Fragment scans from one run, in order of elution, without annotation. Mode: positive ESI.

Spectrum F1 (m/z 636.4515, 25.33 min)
Ion m/z:
619.4601 618.7134 581.2919 184.0103
Intensity:
11 10 57 100

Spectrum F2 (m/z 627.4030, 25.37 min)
Ion m/z:
610.5213 609.2424 584.9308 583.5527 582.7819 571.3591 565.4808 551.3804 529.2075 483.3362 481.7986 463.4294 452.2689 425.7895 371.2582 369.3045 359.1740 341.3134 296.1962 295.1942 219.1457 181.0552
Intensity:
13 56 12 10 14 9 34 13 14 7 8 9 12 7 24 15 7 100 11 23 20 7

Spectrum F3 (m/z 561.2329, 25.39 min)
Ion m/z:
552.5024 544.3600 543.5344 542.6889 533.5834 531.4547 526.2289 525.2670 517.3474 505.2505 503.4050 502.4041 501.3558 497.3328 487.3187 476.0570 451.2052 427.2469 403.3133 367.2717 301.2317 299.1193
Intensity:
11 44 100 33 12 23 10 9 12 35 28 20 63 13 13 9 9 9 11 14 10 9

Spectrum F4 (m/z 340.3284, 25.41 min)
Ion m/z:
324.9814 322.2726 316.8518 266.2513 265.2475 264.2643 214.9829 136.1172 135.1147 126.0537 123.1152 121.0996 112.0377 111.1158 109.0997 107.0833 102.0535 97.0997 97.0640 96.0873 95.0843 93.0684
Intensity:
82 25 25 33 34 100 24 21 41 18 17 56 35 21 35 19 58 28 21 29 66 24

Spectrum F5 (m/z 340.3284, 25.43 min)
Ion m/z:
331.1158 323.2781 322.2325 304.1502 298.3579 295.9760 294.1211 284.2614 282.1909 281.1852 280.1595 266.3160 265.3163 248.3146 247.2260 242.1920 211.1554 208.0499 197.9594 188.0579 177.0844 164.1354
Intensity:
5 10 100 16 13 7 6 10 8 6 11 31 37 5 15 6 5 8 5 7 7 6

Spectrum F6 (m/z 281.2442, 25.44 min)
Ion m/z:
281.2432 211.2025 191.1765 189.1611 149.1299 147.1147 137.1303 137.0943 135.1148 133.0994 123.1151 123.0788 121.0995 119.0839 111.1153 111.0788 109.0997 107.0840 97.0999 97.0635 95.0843 93.0686
Intensity:
100 3 3 3 2 4 4 4 6 7 13 4 9 4 4 2 24 4 11 3 28 4

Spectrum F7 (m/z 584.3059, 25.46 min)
Ion m/z:
539.2501 528.1783 483.1865 283.2589 253.1193 231.0747 227.1608 220.1746 219.1711 175.0130 159.0782 133.0839 131.0837 117.0685 107.0478
Intensity:
6 4 10 18 8 18 12 22 28 17 100 13 5 6 35

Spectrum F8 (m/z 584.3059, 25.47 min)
Ion m/z:
567.4330 566.3844 539.2460 526.4272 371.2131 283.2852 220.1066 219.1138
Intensity:
19 13 100 4 7 4 12 11

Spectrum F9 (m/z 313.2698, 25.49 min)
Ion m/z:
313.2693 257.2438 239.2333 221.2231 165.1619 158.9929 151.1460 137.1306 125.1308 123.1152 117.0893 111.1154 109.0997 103.0741 97.0999 95.0843
Intensity:
100 12 4 1 1 1 1 2 1 4 1 1 7 1 4 11

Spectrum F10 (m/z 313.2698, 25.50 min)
Ion m/z:
295.1729 281.2283 257.2111 239.1857 221.2295 165.1913 151.0887 138.9482 137.0366 125.1496 123.0184 111.1499 109.0890 97.0857 95.0620 83.0939
Intensity:
11 6 100 96 14 6 9 4 12 5 15 6 21 8 20 13

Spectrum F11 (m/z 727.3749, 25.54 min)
Ion m/z:
710.4827 709.6327 708.6840 705.0712 702.5316 699.8896 695.4835 690.8356 683.5183 669.5099 668.5068 667.4666 666.5385 657.6479 653.6182 629.5627 628.5405 606.8932 544.5160 543.5402 471.1768
Intensity:
13 28 23 6 5 4 9 6 12 11 45 100 7 5 6 12 11 5 11 7 5

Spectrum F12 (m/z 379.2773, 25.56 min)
Ion m/z:
362.1559 361.2921 350.7687 335.1973 333.2287 323.2594 321.2274 319.0979 317.1897 305.3656 295.2566 291.2530 265.3329 259.2793 247.0205 229.0106 182.9827 164.8765
Intensity:
16 100 9 5 10 17 6 42 8 6 12 5 8 7 6 22 6 4

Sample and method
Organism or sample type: Homo sapiens
Instrument: LTQ Orbitrap Velos
Time: 12 h
Treatment: pandemic H1N1 influenza virus (Cal04)
Extract: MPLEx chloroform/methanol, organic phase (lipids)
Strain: Calu-3
Method: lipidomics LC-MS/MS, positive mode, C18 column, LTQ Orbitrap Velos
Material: cultured lung cells, lipid extract
Project: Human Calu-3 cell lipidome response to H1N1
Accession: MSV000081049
